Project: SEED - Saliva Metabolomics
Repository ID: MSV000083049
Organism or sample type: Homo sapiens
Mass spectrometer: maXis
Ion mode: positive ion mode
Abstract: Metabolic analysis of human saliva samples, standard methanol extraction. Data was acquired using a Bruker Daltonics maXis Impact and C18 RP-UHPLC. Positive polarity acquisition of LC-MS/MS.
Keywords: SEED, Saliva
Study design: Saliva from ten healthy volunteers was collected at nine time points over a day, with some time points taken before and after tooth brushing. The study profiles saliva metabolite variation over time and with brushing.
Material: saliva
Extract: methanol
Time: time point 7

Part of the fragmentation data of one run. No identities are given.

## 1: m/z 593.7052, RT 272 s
<mzs>133.089 89.063 177.117 102.071 221.144 87.046 146.097 569.326 525.301 155.101 131.073 124.083 261.194 101.064 103.040 103.079 537.299 145.091 147.105 166.095 481.271 80.058 191.133 113.065 178.121 199.131 205.128 493.277</mzs>
<intensities>100 78 49 20 15 14 13 13 12 11 10 9 8 8 8 6 6 6 5 5 5 5 5 5 4 4 4 4</intensities>

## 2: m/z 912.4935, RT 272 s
<mzs>376.196 473.250 667.358 850.464 861.470 570.306 195.119 279.141 302.157 474.259 217.139 155.086 862.472 323.179 668.366 292.172 126.057 851.464 401.224 400.220 702.379 70.068 377.197 571.302 764.410 120.084 400.721 575.308</mzs>
<intensities>100 97 90 55 53 49 43 40 40 38 38 37 34 34 32 30 29 27 26 26 25 25 22 22 21 20 20 20</intensities>

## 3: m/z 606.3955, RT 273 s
<mzs>133.089 89.062 177.116 103.041 87.046 221.144 131.074 80.057 569.323 144.080 603.309 481.265 124.083 102.069 175.102 134.092 136.082 606.390 525.300 437.248 493.270 145.091 155.101 90.067 117.097 551.324 101.060 202.086</mzs>
<intensities>100 73 57 17 14 12 11 10 10 9 9 9 8 8 8 8 8 8 8 8 6 6 6 6 5 5 5 5</intensities>

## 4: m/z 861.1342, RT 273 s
<mzs>473.250 376.195 696.388 667.357 570.308 279.138 302.157 859.508 323.180 697.389 217.139 533.322 668.363 155.086 389.228 474.255 400.225 70.068 136.080 702.368 377.202 195.119 456.238 401.228 292.170 120.085 167.124 571.309</mzs>
<intensities>100 88 78 77 52 43 41 34 29 27 26 26 23 23 23 21 20 20 19 19 18 18 17 17 17 17 17 15</intensities>

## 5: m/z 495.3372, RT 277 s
<mzs>133.088 89.063 177.117 103.078 147.106 124.083 221.142 102.071 493.795 151.088 191.133 87.046 73.031 131.090 144.079 175.100 492.767 127.079 104.082 447.260 91.058</mzs>
<intensities>100 40 32 25 24 12 10 10 9 8 8 8 7 7 7 7 7 6 6 6 5</intensities>

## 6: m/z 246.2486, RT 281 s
<mzs>246.248 228.238 88.079 106.089 102.094 202.223 70.067 107.095 93.048</mzs>
<intensities>100 27 15 11 7 6 6 2 2</intensities>

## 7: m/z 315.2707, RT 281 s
<mzs>212.206 155.146 213.209 83.088 139.151</mzs>
<intensities>100 15 13 12 6</intensities>

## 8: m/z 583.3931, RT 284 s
<mzs>133.090 89.062 177.116 103.078 581.340 87.046 103.042 144.080 221.144 191.132 580.818 581.846 124.084 147.109 184.124 101.063 134.090 580.325 117.058 131.074 228.149 94.054 151.092 178.119 210.117 109.060 187.103 129.076</mzs>
<intensities>100 53 45 19 19 18 17 13 12 12 11 10 9 8 8 8 8 7 7 7 7 6 6 6 6 5 5 5</intensities>

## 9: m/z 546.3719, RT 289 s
<mzs>133.089 89.063 177.117 147.105 103.042 191.133 136.081 103.079 134.093 87.048 221.141 544.319 544.826 117.058 543.311 163.102 151.088 124.084 109.076 100.079 129.095 544.284 94.056 293.200 80.056 187.138 131.076 199.095</mzs>
<intensities>100 43 42 35 19 17 17 16 14 12 12 12 9 9 9 9 8 8 8 8 7 7 7 7 7 7 7 7</intensities>

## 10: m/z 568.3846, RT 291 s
<mzs>133.088 89.063 177.115 103.077 103.042 87.045 191.131 147.104 566.333 151.090 124.082 117.057 73.029 565.317 102.071 155.103 175.099 131.073 249.174 131.092 158.091 148.109 166.094 134.090 104.049 173.100 271.120 140.098</mzs>
<intensities>100 60 39 27 22 16 14 13 13 12 11 10 8 8 8 7 7 7 6 6 6 5 5 5 5 5 5 5</intensities>

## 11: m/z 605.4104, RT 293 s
<mzs>133.089 89.062 177.115 103.077 286.143 602.846 147.105 603.357 602.346 221.147 173.103 87.047 603.858 146.096 90.065 80.057 543.279 115.076 124.083 166.096 175.098 191.132 136.080 561.307 134.090 605.412 73.031 553.335</mzs>
<intensities>100 53 46 43 26 26 25 25 17 16 15 10 10 9 8 8 8 8 8 8 7 7 7 6 6 6 5 5</intensities>

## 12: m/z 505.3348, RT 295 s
<mzs>264.164 265.167 89.063 133.089 286.147 177.115 103.079 266.171 103.043 117.058 80.054</mzs>
<intensities>100 19 15 14 10 8 8 5 4 4 3</intensities>
